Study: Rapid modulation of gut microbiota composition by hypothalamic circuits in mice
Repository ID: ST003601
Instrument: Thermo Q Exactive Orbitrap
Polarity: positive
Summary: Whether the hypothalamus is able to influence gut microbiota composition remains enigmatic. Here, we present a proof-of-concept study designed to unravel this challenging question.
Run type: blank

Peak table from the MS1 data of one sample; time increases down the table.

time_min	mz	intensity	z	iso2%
3.81	257.179	1.6e4	-	-
3.87	83.081	1.6e5	-	-
3.92	201.073	2.5e4	-	-
3.92	150.076	2.1e4	-	-
3.92	132.056	1.9e4	-	-
3.97	84.044	1.3e5	-	-
3.97	229.954	3.3e4	-	-
3.97	223.964	2.7e4	-	-
3.97	100.087	2.4e4	-	-
3.97	139.097	2.0e4	-	-
3.97	147.028	1.5e4	-	-
4.03	83.040	1.6e5	-	-
4.03	66.034	1.6e5	-	-
4.03	415.254	2.6e4	-	-
4.03	114.055	2.5e4	-	-
4.03	310.806	2.5e4	-	-
4.03	109.524	2.2e4	-	-
4.03	174.124	1.8e4	-	-
4.14	341.222	3.5e4	-	-
4.14	172.112	1.9e4	-	-
4.14	101.034	1.7e4	-	-
4.19	234.909	2.6e4	-	-
4.19	182.994	2.1e4	-	-
4.19	382.738	2.1e4	-	-
4.24	133.079	1.8e4	-	-
4.30	89.059	1.3e4	-	-
4.35	141.954	2.0e4	-	-
4.35	195.993	1.9e4	-	-
4.35	146.137	1.8e4	-	-
4.40	148.993	8.1e4	-	-
4.40	121.974	6.3e4	-	-
4.40	96.057	5.5e4	-	-
4.40	81.025	4.7e4	-	-
4.40	533.325	2.7e4	-	-
4.40	126.128	2.6e4	-	-
4.40	522.337	2.5e4	-	-
4.40	240.144	2.1e4	-	-
4.40	174.112	2.1e4	-	-
4.40	152.107	1.9e4	-	-
4.40	165.926	1.9e4	-	-
4.40	91.050	1.7e4	-	-
4.40	140.996	1.5e4	-	-
4.46	137.101	4.8e4	-	-
4.46	207.859	3.0e4	-	-
4.46	183.965	2.8e4	-	-
4.46	267.978	2.6e4	-	-
4.46	188.958	2.3e4	-	-
4.46	152.118	2.3e4	-	-
4.46	339.855	2.2e4	-	-
4.46	171.138	2.1e4	-	-
4.46	206.915	2.1e4	-	-
4.46	155.129	2.1e4	-	-
4.46	185.103	2.0e4	-	-
4.46	158.081	1.8e4	-	-
4.46	257.179	1.8e4	-	-
4.46	313.983	1.7e4	-	-
4.51	80.948	1.3e5	-	-
4.51	95.063	5.2e4	-	-
4.51	145.030	2.8e4	-	-
4.51	134.986	1.5e4	-	-
4.57	115.123	1.8e5	-	-
4.57	182.982	6.0e4	-	-
4.57	246.170	5.2e4	-	-
4.57	96.922	4.7e4	-	-
4.57	121.040	2.1e4	-	-
4.57	268.936	2.0e4	-	-
4.57	196.126	1.8e4	-	-
4.57	201.123	1.8e4	-	-
4.62	98.079	1.9e4	-	-
4.73	298.347	2.1e4	-	-
4.73	154.053	1.7e4	-	-
4.73	254.159	1.4e4	-	-
4.78	123.941	7.5e4	-	-
4.78	247.847	4.2e4	-	-
4.78	123.972	2.4e4	-	-
4.78	224.186	2.2e4	-	-
4.78	195.913	2.0e4	-	-
4.78	370.761	1.8e4	-	-
4.78	115.095	1.3e4	-	-
4.84	82.053	5.8e4	-	-
4.84	96.057	5.0e4	-	-
4.84	218.892	3.1e4	-	-
4.84	114.103	1.5e4	-	-
4.89	144.138	5.3e4	-	-
4.95	244.889	2.3e4	-	-
4.95	183.965	1.7e4	-	-
5.00	174.124	2.1e4	-	-
5.05	215.984	2.1e4	-	-
5.05	91.050	1.5e4	-	-
5.11	190.107	1.9e5	-	-
5.11	248.920	2.2e4	-	-
5.11	162.907	1.8e4	-	-
5.11	199.108	1.8e4	-	-
5.16	131.112	2.0e4	-	-
5.22	76.076	2.3e5	-	-
5.22	201.123	2.0e4	-	-
5.22	203.103	1.8e4	-	-
5.22	533.326	1.8e4	-	-
5.27	152.057	5.2e4	-	-
5.27	253.907	3.8e4	-	-
5.27	180.113	1.9e4	-	-
5.38	190.957	2.3e4	-	-
5.43	82.053	6.7e4	-	-
5.43	96.057	5.8e4	-	-
5.43	92.002	4.6e4	-	-
5.43	146.987	3.7e4	-	-
5.43	125.082	3.3e4	-	-
5.43	415.254	2.9e4	-	-
5.43	111.521	2.3e4	-	-
5.43	244.889	1.9e4	-	-
5.43	131.092	1.9e4	-	-
5.49	251.910	7.1e4	-	-
5.49	106.053	7.1e4	-	-
5.49	234.077	5.9e4	-	-
5.49	82.945	4.2e4	-	-
5.49	205.863	4.2e4	-	-
5.49	146.154	3.2e4	-	-
5.49	218.175	2.7e4	-	-
5.49	152.107	2.5e4	-	-
5.49	196.126	2.4e4	-	-
5.49	197.910	2.3e4	-	-
5.49	126.128	2.3e4	-	-
5.49	453.209	2.2e4	-	-
5.49	81.051	2.2e4	-	-
5.54	126.055	2.3e4	-	-
5.54	157.133	1.9e4	-	-
5.54	173.957	1.7e4	-	-
5.54	190.126	1.6e4	-	-
5.59	232.191	9.4e4	-	-
5.59	249.913	5.8e4	-	-
5.59	262.073	4.2e4	-	-
5.59	478.312	3.6e4	-	-
5.59	220.889	3.5e4	-	-
5.59	381.777	3.4e4	-	-
5.59	150.102	2.8e4	-	-
5.59	522.338	2.5e4	-	-
5.59	273.167	2.2e4	-	-
5.59	267.978	2.2e4	-	-
5.59	121.040	2.2e4	-	-
5.59	234.909	2.2e4	-	-
5.59	95.036	2.1e4	-	-
5.59	240.144	2.1e4	-	-
5.59	183.936	2.0e4	-	-
5.59	382.738	2.0e4	-	-
5.65	223.988	1.7e5	-	-
5.65	437.235	7.9e4	-	-
5.65	379.780	5.5e4	-	-
5.65	215.933	4.9e4	-	-
5.65	172.152	3.1e4	-	-
5.65	86.071	2.8e4	-	-
5.65	155.093	2.1e4	-	-
5.65	142.061	2.0e4	-	-
5.65	201.073	2.0e4	-	-
5.65	148.087	1.8e4	-	-
5.70	266.165	4.5e4	-	-
5.70	214.091	2.1e4	-	-
5.70	206.915	1.9e4	-	-
5.76	142.086	1.8e4	-	-
5.81	84.066	6.1e4	-	-
5.86	236.939	2.1e4	-	-
5.86	112.039	2.1e4	-	-
5.86	138.055	1.8e4	-	-
5.92	144.990	3.8e4	-	-
5.92	696.437	2.4e4	-	-
5.92	95.064	2.1e4	-	-
5.92	83.045	2.0e4	-	-
5.97	226.074	2.6e4	-	-
5.97	68.993	2.2e4	-	-
5.97	115.095	2.2e4	-	-
6.03	533.324	2.0e4	-	-
6.08	83.080	1.1e5	-	-
6.13	141.954	3.5e4	-	-
6.19	355.826	5.8e4	-	-
6.19	96.057	5.6e4	-	-
6.19	367.803	4.0e4	-	-
6.19	68.993	3.9e4	-	-
6.19	182.022	3.0e4	-	-
6.24	142.123	1.2e5	-	-
6.24	81.026	3.3e4	-	-
6.24	191.103	2.3e4	-	-
6.30	83.080	2.7e5	-	-
6.30	211.952	6.0e4	-	-
6.30	174.957	4.5e4	-	-
6.30	182.993	4.2e4	-	-
6.30	161.128	3.6e4	-	-
6.30	186.124	3.2e4	-	-
6.30	133.926	3.2e4	-	-
6.30	194.102	3.0e4	-	-
6.30	157.133	2.9e4	-	-
6.30	188.103	2.7e4	-	-
6.30	86.071	2.6e4	-	-
6.30	190.107	2.6e4	-	-
6.30	370.761	2.5e4	-	-
6.35	353.829	9.8e4	-	-
6.35	228.007	5.6e4	-	-
6.35	212.986	3.5e4	-	-
6.35	356.787	3.1e4	-	-
6.35	310.805	3.0e4	-	-
6.35	143.959	2.7e4	-	-
6.35	180.113	2.3e4	-	-
6.40	83.056	1.2e5	-	-
6.40	90.008	3.0e4	-	-
6.46	144.976	1.3e5	-	-
6.46	144.990	7.3e4	-	-
6.46	95.057	5.9e4	-	-
6.46	112.039	3.2e4	-	-
6.46	205.118	3.0e4	-	-
6.46	185.983	2.9e4	-	-
6.46	140.996	2.7e4	-	-
6.46	148.060	2.3e4	-	-
6.51	201.976	7.2e4	-	-
6.51	197.980	4.8e4	-	-
6.51	139.963	4.3e4	-	-
6.51	171.959	3.7e4	-	-
6.51	132.035	3.2e4	-	-
6.51	226.074	3.2e4	-	-
6.51	102.535	3.0e4	-	-
6.51	214.119	2.8e4	-	-
6.51	312.943	2.5e4	-	-
6.51	309.859	2.5e4	-	-
6.57	83.040	3.2e5	-	-
6.57	241.002	2.6e5	-	-
6.57	186.981	1.9e5	-	-
6.57	170.961	9.0e4	-	-
6.57	211.988	8.8e4	-	-
6.57	82.053	8.3e4	-	-
6.57	351.832	7.9e4	-	-
6.57	141.983	7.8e4	-	-
6.57	182.977	6.8e4	-	-
6.57	300.826	5.3e4	-	-
6.57	358.784	3.7e4	-	-
6.57	80.033	3.0e4	-	-
6.57	203.971	2.3e4	-	-
6.62	110.520	1.0e5	-	-
6.62	330.915	4.5e4	-	-
6.62	179.014	3.9e4	-	-
6.62	128.090	3.6e4	-	-
6.62	111.521	2.9e4	-	-
6.67	226.012	1.6e5	-	-
6.67	131.929	8.8e4	-	-
6.67	109.524	6.2e4	-	-
6.67	131.035	3.2e4	-	-
6.67	243.002	3.1e4	-	-
6.67	135.078	3.0e4	-	-
6.67	174.112	2.9e4	-	-
6.67	326.377	2.5e4	-	-
6.73	109.522	1.8e5	-	-
6.73	156.138	1.6e5	-	-
6.73	298.829	6.2e4	-	-
6.73	146.987	4.7e4	-	-
6.73	163.990	3.6e4	-	-
6.73	230.998	3.2e4	-	-
6.78	149.071	1.1e5	-	-
6.78	225.029	6.8e4	-	-
6.78	111.023	4.8e4	-	-
6.78	343.850	3.7e4	-	-
6.78	312.802	3.4e4	-	-
6.78	175.131	3.4e4	-	-
6.78	144.138	3.1e4	-	-
6.78	203.139	3.1e4	-	-
6.78	145.988	3.0e4	-	-
6.83	310.854	1.5e5	-	-
6.83	110.519	1.1e5	-	-
6.83	299.912	8.5e4	-	-
6.83	250.972	5.2e4	-	-
6.83	183.982	4.4e4	-	-
6.83	167.081	2.9e4	-	-
6.83	82.049	2.3e4	-	-
6.88	131.533	2.1e5	-	-
6.88	339.855	7.7e4	-	-
6.88	96.057	5.5e4	-	-
6.88	72.044	4.7e4	-	-
6.88	99.014	3.6e4	-	-
6.88	152.107	3.4e4	-	-
6.88	181.028	3.1e4	-	-
6.88	198.010	2.6e4	-	-
6.88	94.065	2.5e4	-	-
6.94	335.876	9.1e4	-	-
6.94	313.928	4.3e4	-	-
6.99	92.002	3.2e4	-	-
7.04	126.055	3.0e5	-	-
7.04	205.017	8.6e4	-	-
7.04	241.027	5.2e4	-	-
7.04	83.045	3.8e4	-	-
7.04	195.088	3.7e4	-	-
7.04	182.092	3.6e4	-	-
7.04	199.108	3.5e4	-	-
7.04	317.889	3.5e4	-	-
7.04	190.979	2.6e4	-	-
7.10	102.055	2.7e5	-	-
7.10	308.857	2.5e5	-	-
7.10	74.058	2.5e5	-	-
7.10	79.021	1.8e5	-	-
7.10	181.014	7.6e4	-	-
7.10	137.000	6.7e4	-	-
7.10	217.979	5.8e4	-	-
7.10	74.055	4.9e4	-	-
7.10	88.509	4.5e4	-	-
7.10	90.008	3.6e4	-	-
7.10	163.108	3.2e4	-	-
7.10	191.885	2.6e4	-	-
7.15	83.080	2.8e5	-	-
7.15	112.018	1.2e5	-	-
7.15	87.092	1.0e5	-	-
7.15	132.531	9.0e4	-	-
7.15	341.852	8.4e4	-	-
7.15	106.053	8.2e4	-	-
7.15	96.057	6.4e4	-	-
7.15	125.986	5.3e4	-	-
7.15	151.035	4.8e4	-	-
7.15	167.093	4.8e4	-	-
7.15	158.948	4.7e4	-	-
7.15	302.914	4.1e4	-	-
7.15	94.045	3.5e4	-	-
7.15	85.078	3.2e4	-	-
7.15	109.989	2.7e4	-	-
7.15	95.085	2.5e4	-	-
7.20	75.057	2.9e5	-	-
7.20	141.954	5.2e4	-	-
7.20	184.003	5.1e4	-	-
7.20	327.918	2.4e4	-	-
7.31	61.029	1.8e5	-	-
7.31	81.042	1.3e5	-	-
7.31	90.008	4.7e4	-	-
7.31	125.082	3.6e4	-	-
7.31	145.061	2.4e4	-	-
7.36	89.504	6.8e4	-	-
7.36	82.065	4.0e4	-	-
7.36	343.850	3.3e4	-	-
7.42	76.039	1.6e5	-	-
7.42	234.947	3.6e4	-	-
7.47	144.977	1.0e5	-	-
7.47	97.968	9.5e4	-	-
7.47	200.996	6.9e4	-	-
7.47	306.862	4.4e4	-	-
7.47	81.520	4.0e4	-	-
7.47	171.993	3.8e4	-	-
7.47	152.118	3.4e4	-	-
7.47	196.108	3.0e4	-	-
7.47	79.030	2.3e4	-	-
7.52	102.034	3.1e5	-	-
7.52	66.034	1.9e5	-	-
7.52	122.547	1.5e5	-	-
7.52	83.071	4.9e4	-	-
7.52	113.963	4.4e4	-	-
7.58	312.942	4.7e4	-	-
7.58	181.993	4.4e4	-	-
7.58	183.010	3.8e4	-	-
7.58	157.170	3.0e4	-	-
7.68	165.066	1.6e5	-	-
7.68	183.982	5.9e4	-	-
7.68	100.072	5.0e4	-	-
7.68	533.325	4.1e4	-	-
7.74	86.096	1.5e5	-	-
7.74	320.883	1.3e5	-	-
7.74	169.977	7.9e4	-	-
7.74	199.001	6.7e4	-	-
7.74	343.295	6.0e4	-	-
7.74	178.061	5.1e4	-	-
7.74	173.956	3.1e4	-	-
7.74	101.073	2.9e4	-	-
7.79	328.915	3.2e5	1	-
7.79	180.022	2.3e5	-	-
7.79	139.988	1.7e5	-	-
7.79	208.039	1.0e5	-	-
7.79	106.053	9.0e4	-	-
7.79	222.016	7.7e4	-	-
7.79	342.931	5.5e4	-	-
7.79	316.891	5.4e4	-	-
7.79	109.524	4.8e4	-	-
7.79	190.957	4.7e4	-	-
7.79	94.065	3.3e4	-	-
7.79	182.996	3.2e4	-	-
7.79	191.962	2.8e4	-	-
7.79	152.107	2.4e4	-	-
7.84	181.988	2.8e5	1	-
7.84	128.107	1.4e5	-	-
7.84	159.124	8.8e4	-	-
7.84	182.994	8.4e4	-	-
7.84	182.977	7.2e4	-	-
7.84	112.039	6.9e4	-	-
7.84	96.057	6.5e4	-	-
7.84	82.053	5.8e4	-	-
7.84	326.920	5.6e4	-	-
7.84	201.991	5.0e4	-	-
7.84	139.998	4.6e4	-	-
7.84	312.852	3.5e4	-	-
7.84	152.995	3.2e4	-	-
7.90	147.076	2.5e5	-	-
7.90	162.112	2.2e5	-	-
7.90	122.081	2.1e5	-	-
7.90	160.097	1.8e5	-	-
7.90	178.107	1.8e5	-	-
7.90	166.107	1.8e5	-	-
7.90	105.066	1.8e5	-	-
7.90	161.128	1.6e5	-	-
7.90	120.065	1.6e5	-	-
7.90	144.987	1.5e5	-	-
7.90	180.123	1.5e5	-	-
7.90	101.107	1.3e5	-	-
